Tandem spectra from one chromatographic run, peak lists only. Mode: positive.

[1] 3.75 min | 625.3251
(101.0683, 15);(120.0778, 18);(132.0983, 5);(191.1141, 9);(219.1083, 10);(231.1073, 5);(248.1340, 5);(347.1649, 14);(389.2115, 5);(477.9800, 5);(539.9973, 15);(558.0091, 4);(622.0187, 100);(623.0222, 28)

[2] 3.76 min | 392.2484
(86.0943, 29);(91.0532, 4);(103.0543, 4);(110.0681, 11);(120.0782, 100);(121.0814, 8);(130.0640, 7);(143.1149, 4);(158.0929, 5);(173.1261, 4);(195.0822, 7);(221.1217, 12);(233.1582, 16);(308.1686, 6);(314.1460, 4);(315.0187, 6)

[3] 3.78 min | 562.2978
(86.0927, 11);(110.0673, 10);(120.0766, 100);(121.0803, 12);(129.0984, 9);(136.0714, 12);(159.0866, 10);(165.0976, 40);(183.1442, 14);(185.0879, 9);(187.0793, 9);(201.1176, 7);(204.1305, 20);(215.1339, 9);(231.0900, 7);(242.0750, 10);(243.1286, 11);(246.1163, 12);(259.1004, 9);(268.1581, 7);(276.1275, 27);(414.2609, 20)

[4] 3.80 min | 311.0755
(92.0471, 18);(108.0417, 36);(127.0471, 4);(154.0577, 11);(155.0650, 7);(156.0080, 38);(156.0733, 100);(157.0764, 6);(173.0542, 9);(218.0188, 10);(230.0753, 5);(245.0984, 11);(311.0754, 17)

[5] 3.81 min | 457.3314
(72.0787, 6);(86.0945, 63);(132.0992, 8);(185.1608, 100);(186.1638, 14);(199.1764, 5);(213.1557, 55);(214.1585, 8);(245.1812, 39);(246.1860, 5)

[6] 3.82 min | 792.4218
(120.0771, 15);(136.0728, 15);(169.1302, 57);(189.1221, 9);(197.1247, 53);(205.0945, 8);(217.1328, 9);(235.1405, 39);(244.0863, 8);(262.1117, 15);(263.1339, 99);(264.1372, 18);(286.1712, 100);(287.1743, 13);(349.1558, 8);(394.1725, 60);(395.1758, 23);(399.2551, 16);(479.2608, 14);(507.2526, 18);(742.4105, 21);(792.4249, 14)

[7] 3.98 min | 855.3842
(120.0790, 10);(199.1053, 15);(227.1002, 60);(228.1029, 8);(245.1833, 11);(283.1416, 17);(298.1371, 15);(311.1364, 19);(340.1836, 40);(341.1872, 9);(378.1260, 8);(382.1736, 10);(411.2204, 8);(471.2776, 100);(472.2808, 32);(542.3147, 22);(543.3168, 7);(608.2673, 6);(721.3513, 13);(722.3532, 6);(852.4438, 18);(853.4470, 13)

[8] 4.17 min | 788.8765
(86.0949, 14);(136.0737, 100);(137.0768, 10);(182.0788, 9);(199.1047, 8);(227.0990, 23);(235.1153, 22);(249.1544, 10);(332.1950, 10);(340.1837, 15);(345.1418, 42);(346.1419, 8);(380.1679, 19);(408.1931, 8);(461.2397, 13);(503.2242, 8);(559.7685, 11);(574.3122, 9);(708.3096, 8);(761.3369, 9);(779.3458, 26);(780.3493, 10)

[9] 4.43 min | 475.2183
(86.0957, 16);(120.0788, 100);(121.0827, 12);(187.1043, 11);(265.1292, 9);(316.1462, 24);(322.1385, 8);(338.1607, 11);(338.6603, 7);(339.1511, 11);(345.1410, 22);(352.1572, 8);(352.6573, 7);(361.1635, 32);(361.6649, 17);(415.1999, 14);(417.7030, 17);(418.2059, 8);(418.6756, 44);(419.1756, 25);(433.2079, 9);(475.2175, 15)

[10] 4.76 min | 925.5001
(120.0787, 52);(187.1061, 17);(215.1013, 43);(233.1652, 20);(261.1591, 18);(288.1294, 14);(293.1839, 26);(317.1442, 15);(362.1682, 100);(363.1707, 24);(401.2175, 23);(433.2426, 22);(475.2505, 34);(532.2718, 19);(564.3369, 17);(615.3101, 33);(633.3203, 37);(634.3241, 18);(762.3733, 37);(780.3902, 20);(922.0077, 32);(925.5010, 18)

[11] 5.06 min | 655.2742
(70.0619, 5);(86.0940, 12);(92.0574, 5);(119.0477, 7);(130.0844, 5);(136.0774, 5);(165.0894, 6);(335.1709, 5);(337.0804, 4);(349.1827, 4);(355.0900, 5);(373.1317, 11);(655.2722, 100)

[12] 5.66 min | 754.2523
(109.0977, 5);(147.1113, 8);(269.1344, 5);(286.1295, 33);(287.1399, 7);(299.1371, 100);(300.1416, 27);(317.0836, 5);(347.1076, 5);(450.1160, 24);(451.1154, 7);(468.1262, 5);(469.1218, 5);(584.2585, 66);(585.2609, 18);(586.2628, 7)

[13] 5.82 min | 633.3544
(85.0275, 11);(93.0687, 8);(95.0800, 5);(122.0248, 11);(130.0838, 17);(131.0835, 11);(133.0992, 5);(143.0824, 5);(187.1437, 6);(275.1103, 7);(318.2931, 9);(319.3035, 5);(340.2787, 6);(411.2462, 15);(504.3090, 6);(633.3545, 100)

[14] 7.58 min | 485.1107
(128.9532, 9);(146.0600, 5);(158.9605, 7);(203.1167, 6);(219.1118, 22);(245.1263, 15);(263.0452, 7);(319.1086, 15);(335.1975, 5);(375.1673, 34);(485.1108, 100)

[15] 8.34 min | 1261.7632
(144.0637, 4);(186.0742, 23);(204.0850, 47);(205.0879, 4);(366.1375, 100);(367.1414, 16);(572.5239, 6)

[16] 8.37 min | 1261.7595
(144.0644, 5);(186.0746, 27);(204.0849, 58);(205.0889, 5);(366.1378, 100);(367.1411, 15);(572.5250, 6)

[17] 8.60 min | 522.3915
(155.0064, 8);(184.8861, 7);(350.3768, 100);(351.3787, 34);(368.3882, 20);(369.3856, 5);(448.3513, 5);(479.2658, 5);(504.3805, 6);(522.3881, 9)

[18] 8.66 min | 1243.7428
(144.0637, 5);(186.0746, 25);(204.0851, 48);(366.1379, 100);(367.1408, 14);(536.4998, 7)

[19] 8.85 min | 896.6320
(264.2666, 11);(272.2570, 6);(282.2782, 33);(283.2800, 7);(300.2901, 12);(314.2653, 4);(536.5005, 20);(537.5058, 5);(554.5134, 100);(555.5167, 38);(556.5186, 8);(572.5231, 86);(573.5269, 32);(574.5295, 6)

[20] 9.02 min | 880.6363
(142.9416, 5);(164.9178, 14);(264.2688, 9);(265.2566, 7);(282.2815, 23);(300.2875, 20);(304.8310, 6);(318.3015, 11);(413.2679, 5);(426.7398, 9);(495.2917, 11);(520.5135, 13);(536.5012, 8);(538.5162, 100);(539.5238, 38);(540.5301, 10);(556.5286, 96);(557.5306, 38);(558.5336, 13)

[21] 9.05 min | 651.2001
(115.9603, 7);(117.9567, 6);(142.9368, 75);(158.9851, 11);(161.1312, 4);(162.9054, 14);(164.9187, 95);(166.9164, 7);(197.9148, 10);(215.9228, 13);(226.8673, 7);(232.9053, 12);(233.9348, 4);(238.9397, 6);(242.8631, 5);(264.8449, 100);(265.8404, 12);(266.8438, 7);(283.8541, 4);(369.3496, 20);(511.2883, 8);(649.4625, 4)

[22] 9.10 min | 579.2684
(142.9376, 24);(164.9193, 100)

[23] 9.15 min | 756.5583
(756.5583, 100)

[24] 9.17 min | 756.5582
(756.5587, 100)

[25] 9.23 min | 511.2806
(80.9441, 5);(142.9363, 42);(184.8859, 14);(193.0840, 6);(242.8441, 6);(256.2624, 27);(257.2650, 8);(282.2783, 14);(283.2644, 15);(284.2642, 6);(300.2907, 15);(509.3140, 100)

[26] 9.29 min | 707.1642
(184.0717, 21);(184.8855, 8);(185.0787, 3);(200.9512, 5);(226.9491, 5);(310.8356, 3);(347.7849, 3);(446.7122, 5);(704.5165, 4);(707.1671, 100)

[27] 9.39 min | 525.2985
(90.9753, 6);(142.9364, 26);(184.8874, 17);(320.8621, 5);(481.2834, 9);(482.2950, 6);(522.5974, 100);(523.5986, 49)

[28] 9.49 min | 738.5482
(484.3284, 1);(558.4843, 1);(738.5488, 100)

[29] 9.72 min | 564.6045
(90.9756, 3);(158.9610, 12);(184.8899, 4);(226.8759, 4);(226.9511, 13);(262.2495, 6);(263.2505, 4);(264.2653, 8);(281.2920, 4);(282.2403, 3);(282.2790, 28);(283.2825, 7);(298.3419, 5);(299.3038, 9);(309.3226, 11);(310.3103, 33);(311.3108, 5);(312.3206, 4);(327.3339, 7);(561.3892, 8);(562.4016, 5);(564.6096, 100)

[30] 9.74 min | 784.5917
(158.9614, 1);(184.0718, 1);(184.8860, 1);(200.9518, 1);(216.9230, 4);(226.9494, 3);(310.9331, 1);(378.8257, 1);(446.8054, 2);(781.1829, 10);(782.1902, 10);(784.5912, 100)

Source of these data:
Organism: Mus musculus
MS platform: maXis
Study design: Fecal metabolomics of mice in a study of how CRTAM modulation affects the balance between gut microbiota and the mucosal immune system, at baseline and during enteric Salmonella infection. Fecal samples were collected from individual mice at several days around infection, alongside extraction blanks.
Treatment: Salmonella infection
Method: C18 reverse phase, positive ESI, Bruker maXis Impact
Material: feces
Sex: female
Extract: 50% methanol
Health: unhealthy (Salmonella infected)
Time: day 15
Data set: SEED - Mouse Fecal Samples
